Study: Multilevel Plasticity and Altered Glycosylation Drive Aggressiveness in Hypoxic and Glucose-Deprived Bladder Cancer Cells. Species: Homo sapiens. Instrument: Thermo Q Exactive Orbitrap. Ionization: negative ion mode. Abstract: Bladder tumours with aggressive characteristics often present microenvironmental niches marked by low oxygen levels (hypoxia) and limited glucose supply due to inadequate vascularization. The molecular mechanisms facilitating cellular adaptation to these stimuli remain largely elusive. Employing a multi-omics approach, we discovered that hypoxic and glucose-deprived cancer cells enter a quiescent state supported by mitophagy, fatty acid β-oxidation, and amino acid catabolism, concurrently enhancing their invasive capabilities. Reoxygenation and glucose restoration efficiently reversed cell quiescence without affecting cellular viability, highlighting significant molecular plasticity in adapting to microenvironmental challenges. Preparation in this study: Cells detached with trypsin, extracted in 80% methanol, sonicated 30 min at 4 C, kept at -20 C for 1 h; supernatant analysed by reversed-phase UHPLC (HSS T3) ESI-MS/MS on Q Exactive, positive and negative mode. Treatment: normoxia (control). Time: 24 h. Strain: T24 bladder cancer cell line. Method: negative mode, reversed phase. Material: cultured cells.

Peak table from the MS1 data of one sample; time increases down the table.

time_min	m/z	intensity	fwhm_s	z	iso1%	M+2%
0.63	338.8901	2.8e5	5	-	-	-
0.63	421.8402	1.9e5	15	-	-	-
0.63	310.8954	1.9e5	5	-	-	-
0.63	434.8686	1.6e5	40	-	-	-
0.63	311.8714	1.4e5	9	-	-	-
0.63	393.8427	1.4e5	5	-	-	-
0.63	237.9082	1.4e5	40	-	-	-
0.63	320.9026	1.4e5	8	-	-	-
0.63	392.8349	9.1e4	16	-	-	-
0.63	177.9408	9.1e4	43	-	-	-
0.63	296.8650	6.0e4	22	-	-	-
0.66	199.8994	6.0e5	42	-	-	-
0.66	274.9574	5.1e5	5	-	-	-
0.66	205.9360	5.1e5	43	-	-	-
0.66	321.8999	4.8e5	5	-	-	-
0.66	150.9465	4.8e5	5	-	-	-
0.66	180.8619	4.6e5	5	-	-	-
0.66	154.9324	4.2e5	7	-	-	-
0.66	292.8977	3.8e5	5	-	-	-
0.66	208.9611	3.4e5	5	-	-	-
0.66	265.8783	3.2e5	5	-	-	-
0.66	305.9276	3.1e5	5	-	-	-
0.66	241.9115	2.7e5	40	-	-	-
0.66	210.9408	2.6e5	4	-	-	-
0.66	156.9293	2.6e5	7	-	-	-
0.66	110.9422	2.4e5	7	-	-	-
0.66	256.8941	2.4e5	40	-	-	-
0.66	294.8808	2.3e5	5	-	-	-
0.66	289.8866	2.2e5	40	-	-	-
0.66	242.8880	2.2e5	40	-	-	-
0.66	216.8893	2.1e5	40	-	-	-
0.66	231.8718	2.1e5	42	-	-	-
0.66	252.9172	2.1e5	40	-	-	-
0.66	266.8860	2.0e5	5	-	-	-
0.66	294.8940	1.5e5	8	-	-	-
0.66	405.8654	1.5e5	7	-	-	-
0.66	144.9035	1.5e5	5	-	-	-
0.66	278.9445	1.4e5	8	-	-	-
0.66	190.8910	1.1e5	5	-	-	-
0.66	231.8831	1.0e5	40	-	-	-
0.66	338.9197	1.0e5	7	-	-	-
0.66	302.8997	7.7e4	40	-	-	-
0.66	246.8646	6.6e4	12	-	-	-
0.66	152.0348	6.0e4	13	-	-	-
0.66	207.9415	5.5e4	12	-	-	-
0.68	198.9227	3.5e5	8	-	-	-
0.68	188.8943	1.9e5	16	-	-	-
0.68	202.9184	1.4e5	5	-	-	-
0.68	337.8934	9.9e4	15	-	-	-
0.70	243.9567	3.4e5	5	-	-	-
0.70	247.9244	3.2e5	5	-	-	-
0.70	216.9374	1.6e5	5	-	-	-
0.70	275.9181	1.5e5	8	-	-	-
0.72	122.9867	2.4e5	8	-	-	-
0.74	113.9799	4.0e5	5	-	-	-
0.74	309.0803	3.5e5	5	-	-	-
0.74	578.8707	2.8e5	5	-	-	-
0.74	342.8776	1.6e5	5	-	-	-
0.76	222.0499	4.6e5	5	-	-	-
0.76	510.8829	3.9e5	5	-	-	-
0.81	352.7843	6.3e5	5	-	-	-
0.81	214.0487	2.5e5	8	-	-	-
0.83	216.8812	6.4e5	6	-	-	-
0.83	241.9610	6.4e5	4	-	-	-
0.83	390.8057	6.3e5	11	-	-	-
0.83	294.8253	5.8e5	5	-	-	-
0.83	179.8413	5.8e5	5	-	-	-
0.83	219.9787	5.6e5	5	-	-	-
0.83	138.9140	5.6e5	13	-	-	-
0.83	408.7766	5.5e5	5	-	-	-
0.83	172.8991	5.4e5	13	-	-	-
0.83	301.9258	5.3e5	5	-	-	-
0.83	377.0869	5.3e5	5	-	-	-
0.83	230.8582	5.1e5	8	-	-	-
0.83	277.0338	5.0e5	6	-	-	-
0.83	136.8624	5.0e5	12	-	-	-
0.83	113.0347	4.8e5	5	-	-	-
0.83	290.8146	4.4e5	4	-	-	-
0.83	250.8612	4.4e5	11	-	-	-
0.83	112.8951	4.3e5	5	-	-	-
0.83	248.8641	4.1e5	8	-	-	-
0.83	221.0603	3.9e5	5	-	-	-
0.83	148.0495	3.8e5	5	-	-	-
0.83	450.7615	3.7e5	5	-	-	-
0.83	466.7355	3.4e5	7	-	-	-
0.83	195.8830	3.4e5	10	-	-	-
0.83	397.9512	3.3e5	5	-	-	-
0.83	337.9955	3.0e5	8	-	-	-
0.83	261.9639	2.8e5	5	-	-	-
0.83	261.8061	2.5e5	12	-	-	-
0.83	380.0033	2.5e5	10	-	-	-
0.83	343.9959	2.0e5	12	-	-	-
0.83	193.0353	2.0e5	6	-	-	-
0.83	394.7996	1.9e5	10	-	-	-
0.83	354.8289	1.8e5	15	-	-	-
0.84	256.0601	6.4e5	5	-	-	-
0.84	110.9844	5.4e5	12	-	-	-
0.84	406.7799	5.1e5	8	-	-	-
0.84	760.0814	4.7e5	6	-	-	-
0.84	197.7801	4.7e5	8	-	-	-
0.84	698.0813	4.7e5	6	-	-	-
0.84	244.0234	4.7e5	11	-	-	-
0.84	251.9897	3.7e5	7	-	-	-
0.84	197.7956	3.3e5	16	-	-	-
0.84	385.9649	2.8e5	8	-	-	-
0.84	259.0233	2.7e5	20	-	-	-
0.84	258.8744	1.9e5	10	-	-	-
0.84	457.9547	1.9e5	10	-	-	-
0.84	336.8408	1.8e5	12	-	-	-
0.84	363.9829	1.8e5	11	-	-	-
0.84	241.0600	1.7e5	18	-	-	-
0.84	350.9420	1.7e5	13	-	-	-
0.86	463.9719	5.8e5	4	-	-	-
0.86	192.0337	5.1e5	4	-	-	-
0.86	203.0675	4.2e5	6	-	-	-
0.86	782.0635	2.8e5	5	-	-	-
0.86	348.9449	2.3e5	11	-	-	-
0.86	199.8790	2.0e5	7	-	-	-
0.86	300.0500	1.8e5	15	-	-	-
0.88	524.0146	6.2e5	5	-	-	-
0.88	303.0844	5.8e5	5	-	-	-
0.88	341.0403	4.6e5	4	-	-	-
0.88	567.9783	4.4e5	4	-	-	-
0.88	298.0706	4.4e5	7	-	-	-
0.88	462.0050	4.1e5	5	-	-	-
0.88	445.0179	3.6e5	5	-	-	-
0.88	252.9739	3.4e5	5	-	-	-
0.88	160.0612	3.4e5	6	-	-	-
0.88	240.0519	3.2e5	5	-	-	-
0.88	190.9731	3.0e5	6	-	-	-
0.88	145.0136	2.8e5	6	-	-	-
0.88	218.0673	2.6e5	6	-	-	-
0.88	254.9029	1.8e5	5	-	-	-
0.88	540.9663	1.7e5	6	-	-	-
0.90	256.8773	4.7e5	13	-	-	-
0.90	199.7954	4.5e5	20	-	-	-
0.90	199.7972	4.0e5	10	-	-	-
0.90	252.9058	3.7e5	12	-	-	-
0.90	158.9197	3.0e5	25	-	-	-
0.90	199.7294	2.3e5	15	-	-	-
0.90	330.9613	2.0e5	8	-	-	-
0.92	229.0123	6.1e5	17	-	-	-
0.92	195.8029	5.9e5	21	-	-	-
0.92	208.8670	5.2e5	15	-	-	-
0.92	148.9796	4.0e5	10	-	-	-
0.92	197.7774	3.6e5	15	-	-	-
0.92	148.8632	3.5e5	20	-	-	-
0.92	174.9147	3.4e5	24	-	-	-
0.92	326.8298	3.4e5	13	-	-	-
0.92	200.9215	2.9e5	9	-	-	-
0.92	280.8020	2.7e5	13	-	-	-
0.92	292.9245	2.6e5	7	-	-	-
0.92	292.8593	2.5e5	11	-	-	-
0.92	282.7991	2.4e5	14	-	-	-
0.92	330.8806	2.3e5	11	-	-	-
0.92	289.0339	2.3e5	17	-	-	-
0.92	199.8346	2.0e5	12	-	-	-
0.92	468.7799	1.9e5	7	-	-	-
0.92	199.7738	1.8e5	7	-	-	-
0.92	318.8773	1.7e5	10	-	-	-
0.92	308.9792	1.5e5	7	-	-	-
0.92	190.8924	1.5e5	14	-	-	-
0.95	187.0011	5.0e5	8	-	-	-
0.95	352.8624	4.8e5	12	-	-	-
0.95	434.8660	4.7e5	13	-	-	-
0.95	342.8025	4.5e5	11	-	-	-
0.95	312.9506	4.3e5	14	-	-	-
0.95	456.8485	3.4e5	11	-	-	-
0.95	98.9729	3.3e5	19	-	-	-
0.95	208.9835	3.3e5	10	-	-	-
0.95	198.9244	3.2e5	8	-	-	-
0.95	396.8440	2.9e5	11	-	-	-
0.95	143.9009	2.8e5	6	-	-	-
0.95	410.8221	2.8e5	11	-	-	-
0.95	266.8264	2.5e5	16	-	-	-
0.95	221.8457	2.5e5	9	-	-	-
0.95	166.9692	2.1e5	10	-	-	-
0.95	220.7981	1.8e5	12	-	-	-
0.95	192.8896	1.8e5	10	-	-	-
0.95	302.7842	1.7e5	17	-	-	-
0.95	197.8416	1.7e5	6	-	-	-
0.95	587.0312	1.4e5	9	-	-	-
0.95	270.8682	1.3e5	11	-	-	-
0.95	362.7401	1.3e5	16	-	-	-
0.95	174.8284	1.2e5	8	-	-	-
0.95	384.7885	1.2e5	11	-	-	-
0.96	336.8789	4.2e5	10	-	-	-
0.96	160.8348	3.8e5	8	-	-	-
0.96	160.8481	3.3e5	14	-	-	-
0.96	314.8971	3.3e5	9	-	-	-
0.96	268.8710	3.3e5	13	-	-	-
0.96	192.8813	2.8e5	16	-	-	-
0.96	228.8522	2.8e5	21	-	-	-
0.96	404.8029	2.5e5	8	-	-	-
0.96	195.7400	2.5e5	17	-	-	-
0.96	344.7993	2.2e5	14	-	-	-
0.96	388.8303	2.1e5	9	-	-	-
0.96	412.8836	2.1e5	9	-	-	-
0.96	404.0449	1.8e5	6	-	-	-
0.96	328.8268	1.7e5	11	-	-	-
